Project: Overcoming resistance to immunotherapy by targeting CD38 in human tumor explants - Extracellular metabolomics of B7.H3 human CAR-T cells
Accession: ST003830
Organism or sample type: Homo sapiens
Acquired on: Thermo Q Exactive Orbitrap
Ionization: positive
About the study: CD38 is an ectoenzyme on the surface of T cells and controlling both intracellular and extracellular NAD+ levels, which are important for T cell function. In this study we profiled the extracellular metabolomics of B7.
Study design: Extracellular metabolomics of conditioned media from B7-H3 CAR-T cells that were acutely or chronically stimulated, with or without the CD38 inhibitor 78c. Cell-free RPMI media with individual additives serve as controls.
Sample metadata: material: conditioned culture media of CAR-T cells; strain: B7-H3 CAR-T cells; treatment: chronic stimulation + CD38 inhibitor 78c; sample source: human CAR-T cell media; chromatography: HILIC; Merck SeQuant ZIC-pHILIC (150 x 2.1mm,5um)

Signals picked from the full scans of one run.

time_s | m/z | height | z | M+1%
425 | 118.120 | 5.6e5 | - | -
425 | 420.123 | 4.1e5 | - | -
426 | 302.121 | 2.5e6 | - | -
426 | 174.014 | 2.3e6 | - | -
426 | 244.118 | 1.2e6 | - | -
426 | 341.083 | 9.7e5 | - | -
426 | 303.057 | 8.9e5 | - | -
426 | 398.141 | 7.5e5 | 1 | 26
426 | 384.113 | 6.3e5 | - | -
426 | 142.134 | 5.1e5 | - | -
426 | 145.097 | 4.8e5 | - | -
426 | 244.129 | 4.5e5 | - | -
426 | 247.093 | 3.3e5 | - | -
428 | 141.066 | 3.0e6 | - | -
428 | 192.075 | 1.8e6 | - | -
428 | 410.105 | 1.3e6 | - | -
428 | 253.067 | 1.2e6 | - | -
428 | 187.144 | 1.1e6 | - | -
428 | 289.090 | 9.3e5 | - | -
428 | 198.088 | 7.7e5 | - | -
428 | 242.114 | 7.5e5 | - | -
428 | 259.093 | 6.4e5 | - | -
428 | 539.148 | 4.8e5 | - | -
428 | 322.088 | 4.8e5 | - | -
428 | 272.135 | 4.7e5 | - | -
428 | 327.098 | 4.5e5 | - | -
428 | 252.096 | 4.3e5 | - | -
428 | 286.033 | 4.2e5 | - | -
428 | 355.055 | 3.9e5 | - | -
428 | 369.112 | 3.4e5 | - | -
429 | 257.077 | 3.3e6 | 1 | 16
429 | 118.082 | 2.8e6 | - | -
429 | 119.016 | 2.2e6 | - | -
429 | 201.087 | 2.2e6 | 1 | 11
429 | 143.082 | 1.8e6 | - | -
429 | 295.129 | 1.4e6 | - | -
429 | 160.097 | 1.2e6 | - | -
429 | 109.040 | 1.0e6 | - | -
429 | 144.066 | 7.6e5 | - | -
429 | 274.140 | 7.1e5 | - | -
429 | 136.043 | 5.8e5 | - | -
429 | 231.111 | 5.0e5 | - | -
429 | 169.059 | 4.6e5 | - | -
429 | 344.134 | 4.5e5 | - | -
429 | 198.077 | 4.3e5 | - | -
429 | 258.109 | 4.0e5 | - | -
429 | 238.082 | 4.0e5 | - | -
429 | 278.075 | 3.9e5 | - | -
429 | 347.091 | 3.7e5 | - | -
429 | 89.079 | 3.6e5 | - | -
429 | 353.118 | 3.5e5 | - | -
429 | 284.113 | 3.5e5 | - | -
430 | 118.090 | 3.4e6 | - | -
430 | 171.090 | 3.2e6 | - | -
430 | 118.080 | 1.4e6 | - | -
430 | 395.098 | 1.1e6 | - | -
430 | 129.066 | 9.8e5 | - | -
430 | 184.072 | 5.1e5 | - | -
430 | 200.129 | 4.5e5 | - | -
430 | 214.071 | 4.2e5 | - | -
430 | 276.072 | 3.6e5 | - | -
430 | 174.076 | 3.5e5 | - | -
430 | 161.092 | 3.5e5 | - | -
431 | 119.084 | 2.6e6 | - | -
431 | 159.113 | 2.4e6 | - | -
431 | 96.081 | 2.3e6 | 1 | 7
431 | 163.043 | 2.3e6 | - | -
431 | 70.065 | 2.2e6 | - | -
431 | 109.076 | 1.6e6 | - | -
431 | 123.097 | 1.1e6 | - | -
431 | 126.103 | 1.1e6 | - | -
431 | 147.077 | 9.9e5 | - | -
431 | 154.050 | 7.9e5 | - | -
431 | 220.082 | 7.4e5 | - | -
431 | 205.065 | 4.9e5 | - | -
431 | 317.098 | 4.0e5 | - | -
431 | 110.072 | 3.3e5 | - | -
431 | 246.153 | 3.3e5 | - | -
431 | 174.088 | 3.3e5 | - | -
432 | 180.069 | 1.8e6 | - | -
432 | 170.086 | 1.7e6 | - | -
432 | 303.083 | 1.1e6 | - | -
432 | 232.118 | 9.7e5 | - | -
432 | 283.117 | 8.8e5 | - | -
432 | 224.040 | 8.2e5 | - | -
432 | 267.123 | 7.8e5 | - | -
432 | 194.049 | 7.7e5 | - | -
432 | 227.114 | 5.8e5 | - | -
433 | 170.118 | 2.0e6 | 1 | 12
433 | 214.119 | 8.5e5 | - | -
433 | 181.061 | 7.8e5 | - | -
433 | 216.098 | 7.0e5 | - | -
433 | 80.050 | 6.4e5 | - | -
433 | 239.064 | 6.1e5 | - | -
433 | 214.108 | 5.9e5 | - | -
433 | 73.078 | 5.5e5 | - | -
433 | 402.213 | 5.2e5 | - | -
433 | 151.050 | 4.9e5 | - | -
433 | 321.056 | 3.8e5 | - | -
433 | 152.082 | 3.3e5 | - | -
